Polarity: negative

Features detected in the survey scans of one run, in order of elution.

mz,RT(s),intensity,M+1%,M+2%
596.652,574,1.0e1,-,-
148.895,575,2.2e1,-,-
680.596,575,9.7e0,-,-
486.736,575,6.8e0,-,-
240.858,576,2.9e1,-,-
322.741,576,2.0e1,-,-
309.776,576,1.5e1,-,-
356.725,576,1.1e1,-,-
220.818,578,2.1e1,-,-
218.820,578,1.7e1,-,-
248.935,578,1.2e1,-,-
142.888,579,2.6e1,-,-
296.779,579,2.0e1,-,-
419.788,579,6.8e0,-,-
307.775,580,2.9e1,-,-
176.853,580,2.0e1,-,-
533.700,580,1.7e1,-,-
216.824,580,1.5e1,-,-
104.925,581,1.1e1,-,-
260.809,582,2.2e1,-,-
101.964,582,2.0e1,-,-
237.863,582,1.6e1,-,-
310.777,583,2.4e1,-,-
256.818,583,2.1e1,-,-
312.767,583,1.9e1,-,-
307.773,584,3.0e1,-,-
340.850,584,2.5e1,-,-
166.881,584,2.0e1,-,-
503.711,584,1.8e1,-,-
201.885,584,1.5e1,-,-
280.773,584,1.1e1,-,-
306.768,585,3.1e1,-,-
414.754,585,1.6e1,-,-
184.882,585,1.5e1,-,-
475.788,585,1.1e1,-,-
260.812,586,2.2e1,-,-
204.883,586,1.8e1,-,-
538.704,586,1.5e1,-,-
412.733,586,7.1e0,-,-
242.857,587,2.6e1,-,-
142.891,587,2.0e1,-,-
190.880,587,1.8e1,-,-
321.738,587,1.4e1,-,-
358.712,587,1.4e1,-,-
751.467,587,7.1e0,-,-
247.924,587,6.1e0,-,-
174.858,588,2.9e1,-,-
488.758,588,1.6e1,-,-
250.930,588,1.4e1,-,-
429.794,589,2.6e1,-,-
204.877,589,1.7e1,-,-
308.769,590,3.2e1,-,-
300.778,590,2.8e1,-,-
102.962,590,1.7e1,-,-
216.816,590,1.6e1,-,-
457.778,590,1.4e1,-,-
248.850,590,1.1e1,-,-
418.779,591,2.4e1,-,-
158.934,591,9.1e0,-,-
253.830,591,9.1e0,-,-
246.850,592,2.3e1,-,-
318.753,592,2.0e1,-,-
316.859,592,1.4e1,-,-
627.622,592,1.3e1,-,-
340.847,593,2.6e1,-,-
342.839,593,2.2e1,-,-
413.734,593,1.0e1,-,-
160.931,594,9.3e0,-,-
272.851,594,7.1e0,-,-
202.886,595,3.6e1,-,-
364.709,595,2.0e1,-,-
296.789,595,2.0e1,-,-
317.752,595,1.4e1,-,-
445.683,595,1.3e1,-,-
182.929,595,1.2e1,-,-
148.900,596,2.0e1,-,-
117.926,596,1.5e1,-,-
192.885,596,1.4e1,-,-
270.852,597,3.4e1,-,-
240.852,597,3.4e1,-,-
100.929,597,3.1e1,-,-
305.772,597,3.1e1,-,-
245.851,597,1.2e1,-,-
246.928,597,1.1e1,-,-
190.883,598,3.4e1,-,-
140.895,598,3.3e1,-,-
310.772,598,3.0e1,-,-
174.892,598,2.0e1,-,-
217.821,599,1.9e1,-,-
533.682,599,1.7e1,-,-
104.925,599,1.4e1,-,-
261.809,599,1.3e1,-,-
303.775,600,2.7e1,-,-
136.886,600,1.1e1,-,-
356.728,600,1.1e1,-,-
123.964,600,7.7e0,-,-
186.931,600,6.1e0,-,-
316.856,601,2.0e1,-,-
401.792,601,1.5e1,-,-
214.819,601,1.2e1,-,-
233.814,601,9.7e0,-,-
301.776,602,2.0e1,-,-
198.886,602,1.1e1,-,-
300.857,602,1.1e1,-,-
363.713,604,1.4e1,-,-
248.928,604,1.3e1,-,-
344.851,605,2.6e1,-,-
117.921,605,1.6e1,-,-
256.825,606,2.3e1,-,-
184.880,606,1.8e1,-,-
166.889,606,1.3e1,-,-
202.885,607,3.4e1,-,-
429.784,607,3.0e1,-,-
379.683,607,7.1e0,-,-
366.738,608,1.5e1,-,-
117.926,608,1.4e1,-,-
187.877,608,1.2e1,-,-
118.923,608,9.1e0,-,-
167.965,608,6.1e0,-,-
143.892,609,2.8e1,-,-
262.814,609,2.1e1,-,-
181.888,610,9.1e0,-,-
240.856,611,3.4e1,-,-
298.786,611,1.8e1,-,-
182.929,611,8.9e0,-,-
319.751,612,1.4e1,-,-
306.773,613,3.3e1,-,-
307.770,613,2.5e1,-,-
418.775,613,2.1e1,-,-
342.836,613,1.5e1,-,-
192.881,613,1.4e1,-,-
419.772,613,1.1e1,-,-
134.892,613,8.1e0,-,-
308.771,614,3.1e1,-,-
531.697,614,2.3e1,-,-
201.887,614,1.4e1,-,-
594.626,614,1.0e1,-,-
317.752,615,2.3e1,-,-
342.843,615,2.2e1,-,-
190.883,615,2.0e1,-,-
362.729,615,1.8e1,-,-
245.814,615,1.5e1,-,-
180.934,615,1.1e1,-,-
142.888,616,2.3e1,-,-
246.851,616,2.2e1,-,-
363.717,616,1.2e1,-,-
402.780,616,1.1e1,-,-
272.852,616,5.1e0,-,-
174.856,617,2.8e1,-,-
222.820,617,1.8e1,-,-
527.703,617,1.5e1,-,-
236.860,617,1.5e1,-,-
233.806,617,8.1e0,-,-
250.931,618,1.4e1,-,-
187.885,618,1.3e1,-,-
118.919,618,1.0e1,-,-
246.849,619,3.0e1,-,-
137.003,619,2.2e1,-,-
416.748,619,2.0e1,-,-
364.709,619,1.5e1,-,-
248.859,619,1.1e1,-,-
188.881,620,1.6e1,-,-
102.957,620,1.1e1,-,-
429.789,621,3.3e1,-,-
270.854,621,2.8e1,-,-
102.935,621,2.6e1,-,-
474.254,621,1.6e1,-,-
167.967,621,6.1e0,-,-
308.775,622,3.0e1,-,-
240.858,622,2.8e1,-,-
176.853,622,2.1e1,-,-
246.924,622,1.5e1,-,-
525.668,622,1.4e1,-,-
234.866,622,9.1e0,-,-
302.780,623,2.9e1,-,-
142.887,623,2.7e1,-,-
190.878,623,2.5e1,-,-
163.883,623,2.3e1,-,-
457.767,623,1.7e1,-,-
136.889,623,1.0e1,-,-
244.846,624,3.3e1,-,-
258.817,624,1.6e1,-,-
248.935,624,1.5e1,-,-
192.924,624,1.0e1,-,-
101.928,624,9.1e0,-,-
725.579,624,6.1e0,-,-
340.847,625,3.0e1,-,-
532.720,626,1.4e1,-,-
488.652,626,1.0e1,-,-
145.891,628,2.5e1,-,-
401.796,628,2.0e1,-,-
430.789,628,1.2e1,-,-
240.854,629,2.7e1,-,-
148.896,629,2.5e1,-,-
259.819,629,1.5e1,-,-
128.923,629,8.1e0,-,-
160.930,629,7.2e0,-,-
245.809,630,1.6e1,-,-
309.772,630,1.5e1,-,-
186.883,630,1.0e1,-,-
